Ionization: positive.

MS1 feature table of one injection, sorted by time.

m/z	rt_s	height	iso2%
129.953	229	3.0e0	-
139.032	229	5.1e0	-
110.019	230	8.1e0	-
102.017	230	7.1e0	-
393.211	230	7.1e0	-
171.994	231	6.1e0	-
579.142	232	3.3e1	-
112.019	232	1.0e1	-
587.147	232	3.6e1	-
600.116	232	1.9e1	-
664.072	233	2.7e1	-
422.176	233	2.2e1	-
584.646	233	1.1e1	-
330.548	233	9.4e0	-
1151.314	233	1.3e1	-
618.084	234	3.5e1	-
524.168	235	1.8e1	-
596.158	235	8.1e0	-
304.008	235	5.1e0	-
209.157	235	3.5e1	-
443.157	235	9.1e0	-
333.550	235	5.1e0	-
156.971	235	5.1e0	-
633.155	236	3.3e1	-
100.510	237	9.1e0	-
640.274	237	9.1e0	-
177.058	237	8.1e0	-
111.019	239	2.5e1	-
130.969	239	3.7e1	-
432.014	239	3.6e1	-
158.007	239	1.8e1	-
1062.065	239	1.0e1	-
727.027	240	1.5e1	-
353.061	240	3.5e1	-
272.123	242	2.8e1	-
388.049	242	2.1e1	-
158.010	242	1.7e1	-
112.958	242	8.1e0	-
102.095	242	7.1e0	-
955.125	243	1.1e1	-
186.963	243	2.4e1	-
114.973	243	1.0e1	-
708.070	243	8.1e0	-
567.525	244	1.9e1	-
619.068	244	1.7e1	-
139.023	244	5.1e0	-
433.110	244	2.3e1	-
503.199	245	1.3e1	-
293.070	246	2.4e1	-
110.021	246	1.0e1	-
431.099	247	1.9e1	-
151.042	247	3.3e1	-
902.158	249	1.1e1	-
1185.252	249	2.9e1	-
588.142	249	2.0e1	-
589.128	249	8.1e0	-
591.613	250	3.1e1	-
112.956	251	7.1e0	-
457.092	251	3.0e0	-
143.962	252	7.1e0	-
100.513	252	5.1e0	-
610.264	253	1.6e1	-
355.067	254	7.8e0	-
633.140	257	2.5e1	-
1783.507	257	2.5e1	-
529.039	257	2.8e1	-
666.267	257	4.1e0	-
112.958	258	9.1e0	-
351.017	258	5.1e0	-
141.960	258	2.8e1	-
694.078	259	1.2e1	-
145.935	259	8.1e0	-
102.019	259	5.4e0	-
158.012	259	1.2e1	-
111.020	260	2.8e1	-
111.985	261	1.1e1	-
156.967	261	7.1e0	-
111.524	261	6.1e0	-
114.973	261	1.1e1	-
102.011	262	7.7e0	-
597.185	263	3.7e1	-
171.989	263	8.1e0	-
756.198	263	2.9e1	-
110.019	263	1.0e1	-
664.096	264	3.1e1	-
540.200	264	8.1e0	-
819.205	265	3.7e1	-
320.083	265	2.8e1	-
421.062	265	1.4e1	-
112.959	266	1.1e1	-
102.095	266	5.2e0	-
141.097	266	3.0e0	-
115.965	266	9.1e0	-
111.521	266	5.1e0	-
235.186	267	1.1e1	-
114.978	267	1.1e1	-
577.162	267	2.4e1	-
611.171	268	2.0e1	-
112.017	268	9.1e0	-
209.086	268	8.1e0	-
111.023	268	3.3e1	-
186.957	269	2.2e1	-
110.013	269	1.0e1	-
186.960	270	2.8e1	-
169.978	270	9.5e0	-
736.741	270	1.4e1	-
682.152	271	2.1e1	-
143.958	271	6.1e0	-
667.125	271	3.0e0	-
479.237	271	3.0e0	-
156.973	271	1.1e1	-
117.941	271	9.1e0	-
137.990	271	6.1e0	-
279.180	272	2.6e1	-
309.058	272	1.6e1	-
716.147	272	9.1e0	-
171.993	272	8.0e0	-
681.174	272	6.1e0	-
668.156	272	4.1e0	-
115.970	272	9.1e0	-
114.972	273	9.1e0	-
112.019	274	1.7e1	-
790.214	274	7.1e0	-
248.983	274	2.0e0	-
102.091	274	5.8e0	-
593.150	275	1.6e1	-
579.170	275	1.8e1	-
158.004	276	1.5e1	-
169.975	276	7.1e0	-
111.021	277	3.5e1	-
115.970	277	1.4e1	-
611.161	277	1.1e1	-
112.962	277	8.1e0	-
130.014	277	6.1e0	-
102.034	277	4.3e0	-
370.254	278	2.1e1	-
141.002	278	3.0e0	-
233.089	278	2.0e1	-
163.137	278	1.6e1	-
143.955	278	7.1e0	-
111.986	279	1.8e1	-
787.225	280	3.1e1	-
141.963	281	3.6e1	-
609.181	281	3.2e1	-
740.171	281	4.1e0	-
112.017	283	1.9e1	-
140.960	283	6.1e0	-
100.511	284	1.3e1	-
115.965	284	1.3e1	-
117.938	286	6.1e0	-
802.262	286	2.1e1	-
145.930	287	1.2e1	-
130.010	288	8.1e0	-
110.020	289	1.1e1	-
159.969	289	1.1e1	-
141.962	289	3.8e1	-
186.963	289	3.4e1	-
154.997	289	1.7e1	-
112.958	289	1.2e1	-
147.050	290	3.6e1	-
130.969	290	3.3e1	-
854.145	290	2.2e1	-
759.356	290	5.1e0	-
824.639	291	1.1e1	-
796.128	292	3.1e1	-
1542.422	292	2.4e1	-
1511.414	292	1.6e1	-
1598.382	292	7.1e0	-
810.619	292	6.1e0	-
111.522	292	5.1e0	-
1541.442	292	3.0e1	-
797.661	292	2.5e1	-
870.147	292	1.5e1	-
798.178	293	3.4e1	-
1594.379	293	3.3e1	-
770.217	293	2.9e1	-
785.205	293	2.1e1	-
914.119	293	1.3e1	-
114.977	294	8.1e0	-
128.957	294	3.7e1	-
403.141	294	7.1e0	-
709.121	294	6.1e0	-
126.971	294	5.1e0	-
509.143	295	3.2e1	-
169.984	295	1.4e1	-
851.264	295	1.3e1	-
129.954	295	5.1e0	-
463.134	296	2.0e1	-
158.005	296	1.8e1	-
433.070	296	8.0e0	-
112.019	297	1.9e1	-
171.992	297	9.1e0	-
579.173	297	3.7e1	-
581.155	297	2.0e1	-
567.185	297	1.8e1	-
117.940	298	1.0e1	-
141.961	299	3.5e1	-
111.522	299	7.1e0	-
578.172	300	2.0e1	-
102.093	300	8.8e0	-
